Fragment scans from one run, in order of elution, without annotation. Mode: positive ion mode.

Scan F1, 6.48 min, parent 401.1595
strong (>30%): 198.0215
medium (5-30%): 111.4510 160.0059 173.4960 173.5151 343.3409

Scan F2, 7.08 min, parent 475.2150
strong (>30%): 475.2148
medium (5-30%): 179.0328 180.0363 313.0710 329.1576
weak (<5%): 109.0686 127.0387 148.8582 153.9859 200.9174

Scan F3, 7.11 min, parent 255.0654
strong (>30%): 255.0647
medium (5-30%): 173.5009 173.5193
weak (<5%): 108.3833 136.9036 139.7939 172.7517 231.1328

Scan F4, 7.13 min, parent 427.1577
strong (>30%): 150.0770
medium (5-30%): 99.0104 117.8867 179.0333 265.7056 384.2507 386.1366 387.6827
weak (<5%): 96.0372

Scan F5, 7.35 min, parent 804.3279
strong (>30%): 149.0593 181.0855 209.0803
medium (5-30%): 121.0645 177.0538 182.7834 193.0863 215.0895 224.1116 431.3455 744.4642
weak (<5%): 299.3251

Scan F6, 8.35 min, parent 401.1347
strong (>30%): 269.0806
medium (5-30%): 315.0867 330.1092
weak (<5%): 353.1002

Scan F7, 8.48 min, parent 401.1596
strong (>30%): 269.0807
medium (5-30%): 86.0960 167.0703 185.1647 199.1816 279.1006 315.0862 330.1096 353.1022
weak (<5%): 217.0854 248.0855 255.0640

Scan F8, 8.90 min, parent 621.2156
strong (>30%): 232.0716 233.0795 621.2177
medium (5-30%): 185.0425 201.0374 203.0536 381.1176 395.1323 407.1349 411.1292
weak (<5%): 112.0123

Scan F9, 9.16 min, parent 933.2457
strong (>30%): 523.1392 727.2026
medium (5-30%): 771.1880
weak (<5%): 255.0662 807.7267

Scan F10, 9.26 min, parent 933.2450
strong (>30%): 523.1395 685.1915
medium (5-30%): 255.0648
weak (<5%): 366.7622 912.2825

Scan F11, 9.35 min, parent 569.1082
strong (>30%): 407.1483 465.0965
medium (5-30%): 121.0277 167.0707 255.0648 282.1211 294.0516 309.0767 321.0385 339.0504 344.0669 345.0764 405.0967 437.1044 449.1059 493.0929 497.1216
weak (<5%): 403.9288

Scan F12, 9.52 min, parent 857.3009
strong (>30%): 137.0594 177.0545 201.0545
medium (5-30%): 133.0281 145.0280 161.0592 175.0389 175.0749 187.0754 279.1017 291.1025 305.0821 307.0966 311.1277 322.1206 323.1292 325.1075 337.1085

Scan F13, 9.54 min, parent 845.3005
strong (>30%): 151.0386 177.0543
medium (5-30%): 137.0592 145.0281 157.0644 175.0386 175.0746 178.0627 179.0693 187.0745 189.0899 195.0644 196.0726 201.0547 217.0853 272.1048 313.1436 325.1037

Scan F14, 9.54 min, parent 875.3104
strong (>30%): 137.0594 177.0546
medium (5-30%): 145.0282 147.0434 151.0389 161.0596 175.0392 175.0758 196.0727 201.0548 251.1063 279.1023 291.1014 297.1129 305.0812 311.1283 321.1074 325.1077

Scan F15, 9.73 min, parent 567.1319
strong (>30%): 153.0178 320.0676
medium (5-30%): 195.0295 301.0703 506.0961 521.1273 534.0940 549.1198
weak (<5%): 116.1067 429.1000

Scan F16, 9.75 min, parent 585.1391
strong (>30%): 269.0802 295.0960 405.0964
medium (5-30%): 373.0698 377.1015 403.1183 415.1175 523.1380 541.1475
weak (<5%): 295.0595

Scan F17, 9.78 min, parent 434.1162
strong (>30%): 195.0285 249.0393
medium (5-30%): 165.0180 177.0176 177.0545 183.0284 193.0130 203.0334 219.0288 231.0285 237.0392 267.0502 285.0605 303.0874 315.0858
weak (<5%): 327.0888

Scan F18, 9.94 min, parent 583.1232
strong (>30%): 335.0549
medium (5-30%): 81.9781 128.8805 149.8991 187.1474 226.0090 235.0610 295.2098 309.0757 412.8431 439.3165 463.1043 467.1161
weak (<5%): 152.9285

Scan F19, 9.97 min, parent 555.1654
strong (>30%): 268.0727 295.0963 299.0912 388.0939 555.1660
medium (5-30%): 121.0275 267.0659 269.0802 373.0685 387.0862 389.1034 403.1152 415.1180 419.1114 506.0914 507.0983 523.1384 537.1074

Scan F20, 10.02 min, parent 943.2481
strong (>30%): 153.0182 601.1384
medium (5-30%): 177.0182 179.0339 191.0342 195.0290 219.0293 249.0402 261.0403 279.0508 297.0624 341.1039 367.0833 493.1183 517.1177
weak (<5%): 449.1265 667.1494

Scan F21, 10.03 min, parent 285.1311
strong (>30%): 270.0523 285.1311
medium (5-30%): 95.0846 221.0602 225.0912 242.0569 253.0850 267.0666
weak (<5%): 83.9327 197.9177

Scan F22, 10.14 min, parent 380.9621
strong (>30%): 380.9618
medium (5-30%): 226.0620 254.0568
weak (<5%): 197.0598 269.0437 362.9528

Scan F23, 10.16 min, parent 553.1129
strong (>30%): 553.1154
medium (5-30%): 121.0278
weak (<5%): 110.0314 137.0590 177.0349 241.7489 521.1130

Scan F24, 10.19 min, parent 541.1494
strong (>30%): 269.0807 295.0963 398.1144
medium (5-30%): 255.0648 383.0912 415.1175 523.1373
weak (<5%): 121.0281

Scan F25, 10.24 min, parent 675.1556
strong (>30%): 153.0179 195.0284
medium (5-30%): 301.0704 339.0723
weak (<5%): 261.0381 379.7708 596.5391

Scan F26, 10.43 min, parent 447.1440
strong (>30%): 267.0649
medium (5-30%): 285.0756 293.0801 297.0756 327.0858 337.1064 351.0864
weak (<5%): 239.0697

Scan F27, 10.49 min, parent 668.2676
strong (>30%): 347.1253
medium (5-30%): 229.0624 275.0679 329.1146 331.1301 403.1877

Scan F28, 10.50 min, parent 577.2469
strong (>30%): 347.0948
medium (5-30%): 253.1410 577.2458
weak (<5%): 112.9452 195.8133 218.1437 299.2523 441.0925 449.7433

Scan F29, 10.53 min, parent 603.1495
strong (>30%): 121.0279
medium (5-30%): 285.0764 299.0967 327.0856 405.0971 419.1143
weak (<5%): 94.9446 349.0300 501.3428

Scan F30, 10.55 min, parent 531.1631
strong (>30%): 157.9805 200.9959 224.9952 227.0092 233.0359 239.0114 251.0470 279.0412 313.0475 394.3088 519.7419
medium (5-30%): 94.9535

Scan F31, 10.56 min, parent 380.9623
strong (>30%): 380.9622
medium (5-30%): 175.1475 226.0616 254.0570 283.2414
weak (<5%): 118.8949 213.1619 335.2576

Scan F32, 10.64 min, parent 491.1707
strong (>30%): 491.1699
medium (5-30%): 165.0904 307.0583 473.1568
weak (<5%): 114.9994 195.9492 265.8364 319.7700 402.1060

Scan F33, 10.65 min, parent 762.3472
strong (>30%): 344.1394 453.2413
medium (5-30%): 231.0427 242.1202 275.1998 324.1968 333.1880 345.1468 350.2148 407.2372 525.2613
weak (<5%): 109.1007 233.0591

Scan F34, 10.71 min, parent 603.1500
strong (>30%): 121.0282 285.0758 295.0966 405.0970 541.1488
medium (5-30%): 267.0648 363.0873 391.0807 415.1174
weak (<5%): 153.0178 301.0727 406.1055

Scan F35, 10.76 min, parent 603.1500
strong (>30%): 121.0280 285.0755 295.0965 405.0974 541.1497
medium (5-30%): 267.0648 269.0829 363.0856 391.0808 415.1166
weak (<5%): 303.0870 406.1050

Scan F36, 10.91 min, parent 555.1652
strong (>30%): 255.0651 269.0807 295.0964 398.1146
medium (5-30%): 121.0282 281.0809 283.0600 299.0548 383.0911 415.1176
weak (<5%): 537.1509

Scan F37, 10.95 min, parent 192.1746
strong (>30%): 192.1743
medium (5-30%): 106.0649 149.1195 173.5031 173.5179
weak (<5%): 83.7317

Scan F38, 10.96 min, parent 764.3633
strong (>30%): 344.1399 455.2571
medium (5-30%): 231.0430 242.1207 249.2206 277.2162 295.2268 326.2139 335.2033 345.1478 352.2301 527.2770
weak (<5%): 409.2529

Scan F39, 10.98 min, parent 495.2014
strong (>30%): 495.2017
medium (5-30%): 309.0749 435.1792
weak (<5%): 213.8879 231.2171 308.0691 477.1923

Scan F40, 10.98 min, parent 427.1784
strong (>30%): 267.0648 391.1537 409.1644
medium (5-30%): 267.1730 293.1896 311.1998
weak (<5%): 281.0787 285.1852 373.1429

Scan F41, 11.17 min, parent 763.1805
strong (>30%): 371.0919 509.1227 637.1500 763.1805
medium (5-30%): 187.1130 200.8031 272.0849 383.0925 430.3942 459.2258 531.1042 562.4250 720.0551

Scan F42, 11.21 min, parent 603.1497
strong (>30%): 121.0279
medium (5-30%): 212.1246 295.0956 301.0717 327.0861

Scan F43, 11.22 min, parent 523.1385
strong (>30%): 255.0651 387.0870 479.1125 523.1385
medium (5-30%): 269.0811 281.0449 299.0555 331.0973 357.0748 383.0914 451.1187 477.0946
weak (<5%): 84.0488 95.8638 194.0054 358.0836 403.0804

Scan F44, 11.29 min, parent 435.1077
strong (>30%): 435.1077
medium (5-30%): 121.0280 157.1988 241.0496 270.0514 282.0517 360.4018 377.8027 403.0806

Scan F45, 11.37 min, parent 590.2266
strong (>30%): 197.0629 269.0844 286.1110
medium (5-30%): 122.0266 165.0908 221.1543 253.1262
weak (<5%): 127.0389 265.2150

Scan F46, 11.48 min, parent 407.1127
strong (>30%): 407.1126
medium (5-30%): 149.9466 170.8803 269.0798 281.0798

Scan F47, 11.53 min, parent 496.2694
strong (>30%): 447.2164 464.2430
medium (5-30%): 267.0650

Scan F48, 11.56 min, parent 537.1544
strong (>30%): 537.1547
medium (5-30%): 385.1075 417.0969 451.2316 493.2413
weak (<5%): 85.8675 121.0279 269.0814 337.0710 398.1104

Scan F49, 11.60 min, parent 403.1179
strong (>30%): 121.0279 173.5143
medium (5-30%): 80.1389 173.4960 342.8837 363.5926

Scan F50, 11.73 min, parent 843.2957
strong (>30%): 147.0437
medium (5-30%): 343.0759

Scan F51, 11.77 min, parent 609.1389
strong (>30%): 337.0708 369.0969
medium (5-30%): 121.0280 457.0920
weak (<5%): 604.4905

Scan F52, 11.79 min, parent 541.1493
strong (>30%): 255.0647 269.0805 281.0807 383.0915 384.0995
medium (5-30%): 121.0279 155.0098 299.2581 401.1011 405.0979 523.1378
weak (<5%): 255.0365

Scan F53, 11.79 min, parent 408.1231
strong (>30%): 408.1224
weak (<5%): 103.0117 128.0997 271.1299 291.8911 353.0120 393.1044

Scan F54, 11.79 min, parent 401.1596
strong (>30%): 119.0487
medium (5-30%): 130.4143 173.4978 173.5161 265.6766
weak (<5%): 84.7541

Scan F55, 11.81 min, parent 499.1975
strong (>30%): 337.1445 499.1981
medium (5-30%): 291.1394 307.0461

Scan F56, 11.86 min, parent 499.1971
strong (>30%): 337.1442 499.1983
medium (5-30%): 179.0215 291.1382 307.0457

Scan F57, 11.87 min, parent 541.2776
strong (>30%): 121.0279 255.0648 295.0963
medium (5-30%): 155.0100 269.0809 299.2581 415.1189 421.1272 523.1373
weak (<5%): 255.0962 281.0799 421.0590

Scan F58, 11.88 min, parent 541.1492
strong (>30%): 121.0281 255.0654 295.0967
medium (5-30%): 269.0810 415.1180
weak (<5%): 421.1288 523.1395

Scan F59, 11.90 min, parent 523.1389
strong (>30%): 269.0803 383.0911 398.1146 523.1385
medium (5-30%): 255.0652
weak (<5%): 388.0927

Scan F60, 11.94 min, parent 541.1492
strong (>30%): 121.0280 255.0650 295.0963
medium (5-30%): 269.0809 415.1172
weak (<5%): 155.0100 421.1292

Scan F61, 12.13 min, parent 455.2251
strong (>30%): 250.1257 455.2246
medium (5-30%): 85.9416 156.1048 157.9055 162.0211 162.2118 176.1431 208.1698 211.0940 245.1387 248.1109 267.1197 280.1359 369.7497

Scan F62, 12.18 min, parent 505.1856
strong (>30%): 505.1857
medium (5-30%): 173.4997 173.5186
weak (<5%): 99.9784 104.7607 162.6981 285.5949

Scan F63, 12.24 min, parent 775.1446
strong (>30%): 655.1230
medium (5-30%): 401.0659 654.1140 757.1325 775.1453

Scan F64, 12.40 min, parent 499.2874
strong (>30%): 195.0026
medium (5-30%): 306.2797 338.2372 493.5027
weak (<5%): 136.0666 200.1241 329.3018 337.2368

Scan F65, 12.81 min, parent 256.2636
strong (>30%): 256.2634
medium (5-30%): 88.0754 182.2122

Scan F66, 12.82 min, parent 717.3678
strong (>30%): 717.3674
medium (5-30%): 536.3101 555.3134
weak (<5%): 96.9472 206.0142 207.8156

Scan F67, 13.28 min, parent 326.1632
strong (>30%): 269.0807 309.1120
medium (5-30%): 113.1461 119.0485 152.1742 181.0856 209.0806

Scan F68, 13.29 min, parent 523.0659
strong (>30%): 523.0654
medium (5-30%): 255.0657 269.0817 374.0398 383.0897
weak (<5%): 301.2918 318.0512 333.0402 347.0560 373.0323

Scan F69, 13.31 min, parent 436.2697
strong (>30%): 135.0800 209.1169
medium (5-30%): 95.9270 109.9781

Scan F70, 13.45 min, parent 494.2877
strong (>30%): 322.2740
medium (5-30%): 95.0864 99.0432 298.0255 304.2627

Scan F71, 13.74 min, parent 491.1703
strong (>30%): 491.1697
medium (5-30%): 307.0601 473.1592
weak (<5%): 130.9443 140.0246 291.2693 331.3689

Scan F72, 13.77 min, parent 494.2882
strong (>30%): 322.2740
medium (5-30%): 304.2632
weak (<5%): 196.1326

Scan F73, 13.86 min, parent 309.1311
strong (>30%): 179.1063 309.1309
medium (5-30%): 109.0272 133.1009
weak (<5%): 145.9217

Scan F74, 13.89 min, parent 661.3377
strong (>30%): 135.0799 209.1169 661.3408
medium (5-30%): 173.0962 325.1794 499.2899
weak (<5%): 107.0490 172.1124 331.0221 541.9780

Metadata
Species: Sorghum bicolor
Instrument: Orbitrap Fusion
Method: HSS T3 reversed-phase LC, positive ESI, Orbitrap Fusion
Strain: accession PI56
Material: root
Study: Sorghum Root Metabolomics
Accession: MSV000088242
